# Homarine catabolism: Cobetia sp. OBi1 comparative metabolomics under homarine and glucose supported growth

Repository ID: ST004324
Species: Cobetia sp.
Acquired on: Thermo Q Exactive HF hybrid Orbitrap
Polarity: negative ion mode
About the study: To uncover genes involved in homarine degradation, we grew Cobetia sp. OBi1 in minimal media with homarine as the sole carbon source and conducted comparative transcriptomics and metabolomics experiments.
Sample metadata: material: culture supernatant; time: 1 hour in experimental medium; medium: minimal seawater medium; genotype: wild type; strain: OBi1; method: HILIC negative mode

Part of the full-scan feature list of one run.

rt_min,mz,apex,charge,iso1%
18.74,178.062,2.0e5,-,-
18.74,205.073,2.0e5,-,-
18.74,142.040,1.9e5,-,-
18.74,188.057,1.9e5,-,-
18.74,108.056,1.8e5,-,-
18.74,164.082,1.8e5,-,-
18.74,160.062,1.8e5,-,-
18.74,104.024,1.7e5,-,-
18.74,204.089,1.7e5,-,-
18.74,225.089,1.7e5,-,-
18.74,158.072,1.6e5,-,-
18.74,159.031,1.5e5,-,-
18.74,156.056,1.5e5,-,-
18.74,174.078,1.5e5,-,-
18.74,151.062,1.5e5,-,-
18.74,158.035,1.5e5,-,-
18.74,200.058,1.4e5,-,-
18.74,147.031,1.3e5,-,-
18.74,255.100,1.3e5,-,-
18.74,85.040,1.2e5,-,-
18.74,172.051,1.2e5,-,-
18.74,115.029,1.1e5,-,-
18.74,240.089,1.1e5,-,-
18.74,97.003,1.1e5,-,-
18.74,123.030,1.1e5,-,-
18.74,117.045,1.1e5,-,-
18.74,242.105,1.0e5,-,-
18.74,170.047,9.9e4,-,-
18.74,230.069,9.4e4,-,-
18.74,119.035,9.3e4,-,-
18.74,246.100,9.3e4,-,-
18.74,115.050,9.3e4,-,-
18.74,199.170,9.1e4,-,-
18.74,244.084,8.9e4,-,-
18.74,148.062,8.9e4,-,-
18.74,253.085,8.7e4,-,-
18.74,199.074,8.6e4,-,-
18.74,189.042,8.4e4,-,-
18.74,82.960,7.9e4,-,-
18.74,223.074,7.7e4,-,-
18.74,118.004,7.2e4,-,-
18.74,112.003,6.9e4,-,-
18.76,116.928,4.0e5,-,-
18.76,113.035,3.5e5,-,-
18.76,138.030,2.5e5,-,-
18.76,94.040,7.6e4,-,-
18.76,99.055,7.4e4,-,-
18.76,93.019,7.2e4,-,-
18.76,103.039,6.5e4,-,-
18.76,180.041,6.1e4,-,-
18.76,117.928,5.6e4,-,-
18.76,298.914,5.6e4,-,-
18.76,88.039,5.4e4,-,-
18.76,354.880,5.4e4,-,-
18.79,324.879,6.9e4,-,-
18.80,159.011,6.2e4,-,-
18.82,61.009,7.6e4,-,-
18.83,161.046,4.3e5,-,-
18.83,116.025,3.8e5,-,-
18.83,201.078,2.9e5,-,-
18.83,89.013,2.6e5,-,-
18.83,228.089,2.5e5,-,-
18.83,161.083,1.8e5,-,-
18.83,196.063,1.7e5,-,-
18.83,158.072,1.7e5,-,-
18.83,158.035,1.6e5,-,-
18.83,203.094,1.6e5,-,-
18.83,191.094,1.6e5,-,-
18.83,217.073,1.5e5,-,-
18.83,226.074,1.4e5,-,-
18.83,143.036,1.3e5,-,-
18.83,135.067,1.3e5,-,-
18.83,117.020,1.3e5,-,-
18.83,176.057,1.2e5,-,-
18.83,211.074,1.1e5,-,-
18.83,190.062,1.1e5,-,-
18.83,218.105,1.0e5,-,-
18.83,207.089,9.9e4,-,-
18.83,185.047,9.6e4,-,-
18.83,122.071,9.3e4,-,-
18.83,121.059,9.3e4,-,-
18.83,122.054,8.6e4,-,-
18.83,224.094,7.6e4,-,-
18.83,156.041,7.5e4,-,-
18.83,152.082,7.2e4,-,-
18.83,282.112,6.9e4,-,-
18.83,271.095,5.6e4,-,-
18.83,112.051,5.5e4,-,-
18.85,200.094,1.8e5,-,-
18.85,119.061,1.6e5,-,-
18.85,198.954,6.8e4,-,-
18.85,137.071,5.7e4,-,-
18.85,186.067,5.1e4,-,-
18.87,61.002,9.9e4,-,-
18.87,170.047,8.1e4,-,-
18.87,223.074,8.1e4,-,-
18.87,131.043,6.5e4,-,-
18.87,188.083,5.5e4,-,-
18.87,249.971,5.3e4,-,-
18.87,108.032,5.3e4,-,-
